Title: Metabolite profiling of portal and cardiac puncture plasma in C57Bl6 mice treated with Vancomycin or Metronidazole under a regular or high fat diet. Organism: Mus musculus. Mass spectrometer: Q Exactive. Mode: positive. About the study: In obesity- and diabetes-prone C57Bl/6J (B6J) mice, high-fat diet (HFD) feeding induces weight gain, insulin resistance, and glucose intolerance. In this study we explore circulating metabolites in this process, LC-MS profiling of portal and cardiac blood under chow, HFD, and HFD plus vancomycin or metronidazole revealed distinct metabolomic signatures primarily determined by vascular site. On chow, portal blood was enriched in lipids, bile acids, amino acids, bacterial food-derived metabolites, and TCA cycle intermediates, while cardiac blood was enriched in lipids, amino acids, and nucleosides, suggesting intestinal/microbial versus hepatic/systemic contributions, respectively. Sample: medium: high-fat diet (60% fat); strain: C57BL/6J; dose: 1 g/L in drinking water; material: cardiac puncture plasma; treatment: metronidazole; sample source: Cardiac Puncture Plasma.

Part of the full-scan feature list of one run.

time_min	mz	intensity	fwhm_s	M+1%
8.22	129.065	2.4e5	2	-
8.22	543.113	2.1e5	5	-
8.22	203.138	8.5e5	3	-
8.22	187.021	2.2e5	2	-
8.23	640.013	1.9e5	4	-
8.23	117.067	1.1e6	3	-
8.23	359.088	8.0e5	7	-
8.23	231.132	4.6e5	4	-
8.23	192.042	2.6e5	1	-
8.24	157.096	2.5e5	3	-
8.24	300.199	1.8e5	3	-
8.24	104.106	2.2e6	1	-
8.24	240.100	5.6e5	3	-
8.24	758.560	1.8e5	3	-
8.25	160.034	1.7e6	3	6
8.25	176.007	3.2e5	2	-
8.26	512.332	2.5e5	3	-
8.26	138.052	1.9e6	3	5
8.26	518.815	5.1e5	5	42
8.26	172.058	5.0e5	3	29
8.26	276.178	1.9e5	3	-
8.27	382.116	5.1e5	3	-
8.27	217.128	3.9e5	3	-
8.27	154.025	1.7e5	2	-
8.27	220.018	5.4e5	5	12
8.28	398.090	4.9e5	3	24
8.29	222.015	2.1e5	3	-
8.29	413.320	2.0e5	3	-
8.30	104.102	1.4e6	2	-
8.30	104.101	5.3e5	3	-
8.30	138.067	1.8e5	3	-
8.31	191.101	1.7e5	3	-
8.31	90.976	2.8e5	9	-
8.32	105.103	1.4e6	4	-
8.32	207.205	4.2e5	3	-
8.33	243.181	7.6e5	4	13
8.34	148.113	2.1e5	5	-
8.34	105.112	6.4e5	2	-
8.35	143.153	3.8e5	39	-
8.35	199.156	3.4e5	4	28
8.36	132.076	1.3e6	1	-
8.37	173.200	2.6e5	29	-
8.37	173.077	2.3e5	4	-
8.38	541.330	2.1e5	6	-
8.38	240.179	1.9e5	5	-
8.39	179.151	1.9e5	3	25
8.39	357.294	1.0e6	3	22
8.39	385.289	8.4e5	5	16
8.39	75.099	5.1e5	16	-
8.40	175.107	1.7e5	6	-
8.40	116.070	1.6e6	8	-
8.40	379.173	3.0e5	3	23
8.41	540.327	1.1e6	10	58
8.41	276.142	4.5e5	4	14
8.41	496.337	2.4e5	12	33
8.41	133.073	2.8e6	1	-
8.41	288.142	1.8e5	4	-
8.43	185.988	2.9e5	13	-
8.43	184.071	2.0e5	2	-
8.43	375.713	9.7e5	4	48
8.43	143.958	7.2e5	13	-
8.43	307.108	4.3e5	4	-
8.43	264.141	4.2e5	4	-
8.43	155.055	2.5e5	4	-
8.44	142.990	3.2e5	13	-
8.44	235.996	3.0e5	4	-
8.44	679.332	2.6e5	4	-
8.44	612.796	2.0e5	3	-
8.44	547.264	1.2e6	5	-
8.44	234.000	6.7e5	4	-
8.44	176.040	6.2e5	5	-
8.44	111.020	3.4e5	13	-
8.44	524.368	2.5e5	2	-
8.44	163.122	6.9e5	4	-
8.44	417.199	6.5e5	5	-
8.44	525.282	4.7e5	4	-
8.44	152.021	3.5e5	8	-
8.44	205.081	3.5e5	5	-
8.44	432.168	3.5e5	4	-
8.44	286.122	2.7e5	5	-
8.44	202.074	2.7e5	3	-
8.44	87.078	2.3e5	3	-
8.44	581.200	2.1e5	2	-
8.45	118.064	3.3e5	8	-
8.45	72.055	2.1e5	2	-
8.45	102.127	2.8e6	1	-
8.45	678.330	1.1e6	4	-
8.45	301.100	3.5e5	4	-
8.45	141.982	3.1e5	11	-
8.45	188.977	3.0e5	13	-
8.45	275.026	3.0e5	3	-
8.45	123.080	2.9e5	14	-
8.46	114.066	9.2e5	6	-
8.46	145.954	4.6e5	13	-
8.46	438.177	3.7e5	4	-
8.46	548.267	2.7e5	4	-
8.46	180.571	2.7e5	2	-
8.46	140.995	8.9e5	14	-
8.46	126.054	2.0e5	18	-
8.46	161.037	1.9e5	4	-
8.47	102.127	2.9e6	1	-
8.47	172.058	2.5e5	2	-
8.47	163.964	2.0e5	8	-
8.47	520.336	1.8e5	8	-
8.48	139.122	2.9e5	39	-
8.48	190.118	2.8e5	3	-
8.49	104.106	2.8e6	4	-
8.49	186.980	1.9e6	14	5
8.49	196.153	1.9e5	14	-
8.49	360.135	9.7e5	5	24
8.49	257.201	9.3e5	4	23
8.49	189.122	8.5e5	4	-
8.49	139.987	7.1e5	14	-
8.49	226.011	6.9e5	14	-
8.49	161.969	3.4e5	14	-
8.49	491.204	2.1e5	3	-
8.50	385.289	3.2e5	6	-
8.50	144.981	5.9e5	40	-
8.50	518.315	2.2e5	8	21
8.50	583.400	2.0e5	4	-
8.51	562.339	1.4e6	8	23
8.51	177.105	1.0e6	4	9
8.51	146.979	3.8e5	34	-
8.51	220.065	2.1e5	4	-
8.51	140.961	1.8e5	14	-
8.52	428.331	2.1e5	4	20
8.52	329.152	1.7e5	3	-
8.52	198.084	2.1e6	4	6
8.52	292.203	9.2e5	4	27
8.52	214.058	3.0e5	3	6
8.52	113.070	1.9e5	4	-
8.53	160.079	3.8e5	3	-
8.53	173.077	3.2e5	15	-
8.53	153.069	2.8e5	1	-
8.53	217.103	1.9e5	16	-
8.53	228.006	3.0e5	10	-
8.53	131.533	2.9e5	12	-
8.53	562.841	8.6e5	7	-
8.53	146.080	5.0e5	5	7
8.53	132.101	3.1e5	25	-
8.54	181.987	2.9e5	12	-
8.54	153.570	1.9e5	1	-
8.54	387.305	2.8e5	3	23
8.55	175.107	4.7e5	4	-
8.55	301.209	1.9e5	4	-
8.57	144.555	2.0e5	2	-
8.58	153.570	1.2e6	2	10
8.58	343.085	1.5e6	4	16
8.58	327.111	1.3e6	4	-
8.58	288.103	4.0e5	4	17
8.58	609.251	1.9e5	3	36
8.58	154.066	3.6e5	3	19
8.58	144.555	2.8e5	2	-
8.58	194.095	2.2e5	4	28
8.59	174.580	2.0e5	3	21
8.59	307.125	4.9e5	4	-
8.59	245.074	4.4e5	33	-
8.59	328.115	2.4e5	4	-
8.60	198.086	4.8e5	4	-
8.62	110.008	2.3e5	1	-
8.63	104.106	9.2e5	9	-
8.63	221.168	1.5e6	4	29
8.63	216.062	7.9e5	4	6
8.63	255.089	3.8e5	4	10
8.64	262.126	5.0e5	3	14
8.65	245.159	2.2e5	3	-
8.65	584.352	1.6e6	8	58
8.65	94.045	1.1e6	1	-
8.65	151.028	2.1e5	2	-
8.66	253.182	3.6e5	5	27
8.66	284.206	4.0e5	5	-
8.67	94.044	1.8e6	1	2
8.67	130.016	1.1e6	2	-
8.67	112.006	9.3e5	2	4
8.67	100.024	1.8e5	4	-
8.67	123.040	3.8e5	2	14
8.68	256.211	8.0e5	4	14
8.68	146.029	6.4e5	6	-
8.68	95.043	3.3e5	4	-
8.68	268.958	2.9e5	5	-
8.68	261.142	2.7e5	3	21
8.68	192.061	3.1e6	5	9
8.68	94.045	2.3e6	1	-
8.68	291.974	4.0e5	5	-
8.68	94.545	3.2e5	3	-
8.68	94.546	2.6e5	4	-
8.69	82.537	6.1e5	5	-
8.69	188.021	1.9e5	5	-
8.69	241.998	2.0e6	4	26
8.69	244.211	1.7e6	4	15
8.69	82.013	3.8e5	6	-
8.69	123.040	3.6e5	4	-
8.70	223.987	4.3e5	5	-
8.70	177.995	2.1e5	6	-
8.70	111.009	9.6e5	5	-
8.70	129.022	2.8e5	3	-
8.71	205.119	7.6e5	2	-
8.71	276.117	6.3e5	5	15
8.71	114.558	4.9e5	6	-
8.71	85.027	5.4e5	2	-
8.71	152.032	3.0e5	5	-
8.71	103.050	1.8e5	3	-
8.72	94.045	1.7e6	3	-
8.72	100.111	2.1e5	16	-
8.72	205.120	1.0e6	3	-
8.72	145.049	4.9e5	4	-
8.72	128.070	2.2e5	26	-
8.72	155.029	1.9e5	5	-
8.73	85.028	5.8e5	1	-
8.73	562.339	3.6e5	8	-
8.74	152.038	1.2e6	3	-
8.74	226.103	7.7e5	3	-
8.74	167.030	1.8e5	1	-
8.75	126.054	1.9e5	5	-
8.75	330.146	4.6e5	4	14
8.75	129.065	3.8e5	4	-
8.76	168.048	2.1e5	5	-
8.76	112.006	5.6e5	2	-
8.76	145.169	2.4e5	9	-
8.76	229.047	1.8e5	5	-
8.77	248.147	1.1e6	4	12
8.77	188.034	2.7e5	5	-
8.77	272.206	2.6e5	3	-
8.78	606.365	1.8e6	6	52
8.78	262.163	1.4e6	4	13
8.80	163.132	7.2e5	109	-
8.81	607.368	4.3e5	7	9
8.82	132.137	3.2e5	4	12
8.82	122.546	2.5e5	2	-
8.83	128.018	1.2e6	5	-
8.83	280.991	1.9e5	6	10
8.83	257.975	1.8e5	6	-
8.84	221.168	2.9e5	4	33
8.84	104.106	4.3e5	12	-
8.84	239.147	2.4e5	33	-
8.84	100.111	1.8e5	8	-
8.85	208.038	1.2e6	13	7
8.85	111.038	5.7e5	3	-
8.87	584.854	2.6e5	9	-
8.87	162.104	3.0e6	1	-
8.88	84.959	2.8e6	6	-
8.88	232.926	3.0e5	5	-
8.89	255.942	6.7e5	8	-
8.89	125.020	2.3e5	3	-
8.89	296.968	3.4e5	10	-
8.89	171.004	3.2e5	7	-
8.89	300.199	1.8e5	7	-
8.90	282.903	2.4e5	2	-
8.90	628.377	1.5e6	9	65
8.90	323.215	1.3e6	2	-
8.90	152.946	8.2e5	9	-
8.90	168.015	6.8e5	14	-
8.90	99.531	3.5e5	8	-
8.90	170.957	2.9e5	5	-
8.90	103.038	2.1e5	3	-
8.90	239.965	1.9e5	6	-
8.90	163.109	2.7e6	5	-
8.90	122.546	7.1e5	7	-
8.90	200.067	6.9e5	4	-
8.90	193.973	5.7e5	14	-
8.90	345.197	5.3e5	2	-
8.90	90.525	4.2e5	2	-
8.90	214.916	3.8e5	6	-
8.91	248.147	1.1e6	5	-
8.91	160.003	2.2e5	3	-
8.92	102.033	9.0e5	8	-
8.92	171.185	5.9e5	365	-
8.92	273.952	4.4e5	8	-
8.92	129.978	4.3e5	9	-
8.92	629.882	2.8e5	1	-
8.92	324.218	2.0e5	2	-
8.92	111.038	9.8e5	8	-
8.93	126.989	5.2e5	10	-
8.94	135.101	3.0e5	11	-
8.94	102.127	3.0e6	5	-
8.94	111.540	2.4e5	2	-
8.94	185.022	1.5e6	12	-
8.94	629.380	5.1e5	6	-
8.94	206.044	3.5e5	143	-
8.95	162.075	2.1e5	8	-
8.95	196.153	1.8e5	7	-
8.95	100.111	1.8e5	6	-
8.96	118.085	1.2e6	3	-
8.96	243.181	9.8e5	4	32
8.96	141.065	9.6e5	5	-
8.96	176.163	1.1e6	4	11
8.96	606.867	3.5e5	7	-
8.96	118.064	2.3e5	8	-
8.97	309.135	1.9e5	4	12
8.98	114.091	1.8e5	6	-
8.98	245.074	3.7e5	8	12
8.99	341.288	6.1e5	4	21
8.99	138.054	2.3e5	4	14
9.00	75.099	5.5e5	28	-
9.00	102.127	3.0e6	7	-
9.00	606.365	4.4e5	9	22
9.00	173.077	4.0e5	16	-
9.00	145.169	2.4e5	10	-
9.00	139.097	2.1e5	3	-
9.02	650.390	1.2e6	9	-
9.02	156.041	8.6e5	1	-
9.02	214.084	1.8e5	2	-
9.03	650.892	8.1e5	8	43
9.04	102.033	3.1e5	4	-
9.06	330.146	3.5e5	4	-
9.07	103.130	2.4e5	11	-
9.07	100.111	1.9e5	1	-
9.08	119.083	2.6e6	5	7
9.08	491.302	2.5e5	2	-
9.08	258.142	2.3e5	4	-
9.08	202.038	2.3e5	2	-
9.09	156.041	1.6e6	7	5
9.09	273.119	7.2e5	4	-
9.09	160.000	2.0e5	2	-
9.10	162.123	1.7e5	1	-
9.10	628.377	4.8e5	8	-
9.10	100.075	2.6e5	83	-
9.11	294.211	7.6e5	3	-
9.11	111.039	2.4e5	4	-
9.12	276.201	2.5e6	3	13
9.13	102.127	2.9e6	3	-
9.14	240.179	2.2e5	25	-
9.14	104.106	2.3e5	6	-
9.15	102.127	2.9e6	24	-
9.15	159.123	1.7e6	4	8
9.15	157.169	1.4e6	1	-
9.15	141.113	3.8e5	4	6
9.17	119.089	1.8e6	3	-
9.17	672.403	1.0e6	8	63
9.17	278.216	4.4e5	4	13
9.18	193.973	2.0e5	13	-
9.18	454.281	2.0e5	7	-
9.18	84.959	7.4e5	6	-
9.19	243.181	2.6e5	4	-
9.20	173.077	3.4e5	10	7
9.21	140.105	4.5e5	1	-
9.22	229.117	2.7e5	6	14
9.22	214.084	2.0e5	5	-
9.23	162.111	2.6e6	2	-
9.24	174.134	6.0e5	4	-
9.26	140.603	2.1e5	3	-
9.26	95.060	2.0e5	2	-
9.27	140.606	1.0e6	4	-
9.27	241.029	8.7e5	6	7
9.27	279.202	7.6e5	4	17
9.27	110.581	2.1e5	3	-
9.27	694.415	7.5e5	9	70
9.28	84.959	5.7e5	7	-
9.28	95.060	2.0e5	2	-
9.28	695.418	2.4e5	8	-
9.29	197.100	1.5e6	4	7
9.29	371.210	5.0e5	3	-
9.29	130.097	4.6e5	5	-
9.29	158.091	2.6e5	5	-
9.29	259.069	1.9e5	4	-
9.31	176.115	1.4e6	5	-
9.32	287.140	7.5e5	4	15
9.32	468.956	2.6e5	9	91
9.32	189.133	4.0e5	5	-
9.36	322.152	5.4e5	4	13
9.36	196.153	1.8e5	23	-
9.37	672.905	2.3e5	11	-
9.37	240.027	2.2e5	6	-
9.40	170.024	2.4e5	4	-
9.40	111.055	2.2e5	6	-
9.40	200.040	2.1e5	8	-
9.40	110.071	1.1e6	3	-
9.40	716.429	5.0e5	8	40
9.40	483.632	4.4e5	7	73
9.40	157.073	3.5e5	6	-
9.41	115.086	1.1e6	2	7
9.41	194.032	2.4e5	5	-
9.41	72.080	3.6e5	1	-
9.42	84.959	4.2e5	3	-
9.42	70.065	1.8e5	2	-
9.42	716.930	3.9e5	8	18
9.43	115.086	1.3e6	1	6
9.43	89.107	1.0e6	1	-
9.43	134.100	4.8e5	4	-
9.43	212.102	3.0e5	5	9
9.43	155.078	3.5e5	7	-
9.45	162.111	1.4e6	12	-
9.46	89.107	1.9e6	2	5
9.47	72.080	1.3e6	3	6
9.47	84.959	3.7e5	17	-
9.48	84.080	2.1e5	1	-
9.48	89.107	1.9e6	3	-
9.49	115.086	1.1e6	3	-
9.49	72.080	7.9e5	2	-
9.50	221.148	5.3e5	3	-
9.51	110.071	6.4e5	4	-
9.52	498.641	5.0e5	7	-
9.52	468.956	2.5e5	3	45
9.52	191.076	1.2e6	4	-
9.52	477.268	3.3e5	3	-
9.52	293.216	3.2e5	4	-
9.52	359.161	2.9e5	4	-
9.52	114.091	1.8e5	27	-
9.53	498.307	5.3e5	8	-
9.53	521.232	3.8e5	3	-
